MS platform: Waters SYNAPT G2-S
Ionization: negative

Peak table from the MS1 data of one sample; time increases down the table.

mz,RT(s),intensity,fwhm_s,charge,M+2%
220.029,307,4.1e3,6,-,-
789.155,307,3.6e3,5,-,-
259.029,308,1.2e4,5,-,-
764.156,308,5.5e3,4,1,-
786.136,308,5.2e3,5,1,-
650.047,309,2.6e4,6,1,12
672.029,309,9.4e3,7,1,12
643.141,309,7.5e3,5,1,-
327.073,309,6.9e3,9,1,-
241.036,309,6.2e3,6,-,-
373.036,309,6.2e3,5,-,-
358.056,309,6.0e3,6,-,-
791.982,309,5.0e3,6,1,17
545.008,309,4.2e3,5,-,-
769.998,309,4.0e3,7,-,-
478.032,310,2.8e4,6,1,7
521.997,310,2.1e4,6,1,4
160.040,310,1.9e4,6,1,-
805.102,310,1.3e4,6,1,13
283.130,310,1.0e4,6,1,-
827.085,310,9.3e3,6,1,-
204.030,310,8.6e3,6,1,-
641.948,310,7.2e3,6,-,-
619.965,310,5.1e3,6,1,12
925.053,310,4.7e3,6,1,-
543.979,310,4.1e3,8,1,-
947.035,310,3.6e3,5,1,-
432.976,310,3.6e3,6,-,-
313.094,311,1.2e4,7,1,-
288.019,311,1.1e4,5,1,-
509.080,311,6.0e3,5,-,-
109.029,311,4.5e3,22,-,-
285.020,311,4.4e3,4,-,-
531.062,311,4.0e3,5,1,-
712.163,311,3.7e3,6,-,-
245.013,312,2.3e4,5,1,-
150.056,312,1.8e4,6,1,-
309.108,312,1.8e4,10,1,-
208.064,312,8.6e3,6,-,-
269.115,312,7.6e3,8,1,-
680.095,312,6.5e3,4,1,20
187.109,312,5.5e3,9,-,-
429.058,312,4.7e3,10,1,-
557.110,312,4.2e3,7,1,-
387.051,312,3.9e3,10,1,-
350.002,312,3.5e3,5,-,-
547.023,313,1.7e4,5,1,18
396.990,313,1.4e4,6,1,11
407.076,313,1.3e4,10,1,8
197.082,313,7.0e3,7,1,-
587.155,313,3.8e3,5,-,-
487.001,314,2.0e4,4,1,15
488.050,314,1.5e4,8,1,22
577.070,314,5.7e3,5,1,-
262.987,314,5.5e3,5,-,-
620.073,314,4.8e3,6,1,-
598.091,314,4.7e3,4,1,-
137.060,315,2.9e4,6,1,-
457.027,315,2.8e4,5,1,12
517.048,315,1.9e4,5,1,11
336.968,315,1.9e4,6,1,12
203.997,315,1.2e4,6,1,-
352.105,315,1.2e4,7,1,-
527.134,315,6.0e3,6,1,-
124.040,315,3.4e3,5,-,-
152.035,317,1.1e4,5,1,-
472.002,317,5.1e3,5,-,-
233.989,317,3.8e3,4,-,-
259.029,318,3.1e4,5,1,-
289.087,318,2.5e4,5,1,4
328.069,318,2.0e4,6,1,3
347.093,318,1.0e4,12,1,-
425.078,318,8.3e3,5,1,-
448.019,318,4.2e3,4,-,-
409.037,318,4.0e3,5,-,-
350.051,318,3.9e3,6,1,-
311.069,318,3.5e3,5,-,-
393.088,318,3.3e3,6,-,-
181.051,319,2.7e4,5,1,-
238.076,319,7.7e3,5,-,-
674.110,319,3.7e3,17,1,-
246.098,319,3.2e3,8,-,-
324.096,320,1.6e4,5,1,-
471.006,320,1.1e4,4,-,-
244.976,320,7.7e3,5,-,-
200.986,320,5.0e3,5,-,-
296.101,320,4.0e3,4,-,-
121.029,320,4.0e3,5,-,-
514.997,320,4.0e3,6,-,-
421.047,320,3.9e3,6,1,-
543.075,320,3.4e3,5,1,-
346.109,321,7.0e3,8,1,-
165.020,321,5.3e3,5,1,-
500.981,321,4.3e3,9,1,-
442.974,321,4.0e3,9,1,-
744.144,321,3.4e3,4,-,-
187.007,322,1.5e4,12,1,4
578.115,322,1.1e4,6,1,-
386.123,322,5.6e3,7,1,-
604.936,323,2.0e4,11,1,20
